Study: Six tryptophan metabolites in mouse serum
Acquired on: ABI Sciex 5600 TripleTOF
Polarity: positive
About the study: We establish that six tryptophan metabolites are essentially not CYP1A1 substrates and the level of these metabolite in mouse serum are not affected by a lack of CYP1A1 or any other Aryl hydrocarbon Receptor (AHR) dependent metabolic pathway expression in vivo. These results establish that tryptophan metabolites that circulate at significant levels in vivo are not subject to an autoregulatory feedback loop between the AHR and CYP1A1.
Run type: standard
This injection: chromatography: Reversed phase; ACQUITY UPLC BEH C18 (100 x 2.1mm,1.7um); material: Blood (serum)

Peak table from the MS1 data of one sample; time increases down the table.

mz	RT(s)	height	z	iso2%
824.534	831	2.6e3	-	-
744.580	831	2.5e3	-	-
803.996	831	2.4e3	-	-
445.766	831	1.6e3	-	-
801.580	831	1.4e3	-	-
771.060	834	5.9e3	-	-
792.586	834	3.0e3	-	-
803.565	834	2.3e3	-	-
800.528	834	2.2e3	-	-
409.745	834	1.8e3	-	-
780.549	837	8.0e4	1	-
787.529	837	7.6e3	-	-
398.761	837	4.8e3	-	-
797.585	837	3.6e3	-	-
813.542	837	3.4e3	-	-
818.854	837	3.3e3	-	-
858.591	837	3.3e3	-	-
799.546	837	3.0e3	-	-
814.795	837	2.5e3	-	-
820.518	837	2.3e3	-	-
794.602	839	1.1e4	-	-
782.056	839	4.3e3	-	-
742.539	839	2.8e3	-	-
769.589	839	2.7e3	-	-
796.618	839	2.5e3	-	-
815.814	839	1.9e3	-	-
765.523	842	5.9e3	-	-
408.747	842	5.2e3	-	-
793.555	842	3.9e3	-	-
875.586	842	2.8e3	-	-
813.054	842	2.7e3	-	-
797.528	842	2.6e3	-	-
863.396	842	2.1e3	-	-
800.602	842	1.9e3	-	-
841.338	844	8.1e3	-	-
788.031	844	5.5e3	-	-
821.587	844	4.9e3	1	-
814.546	844	4.6e3	-	-
842.389	844	4.0e3	-	-
778.046	844	3.8e3	-	-
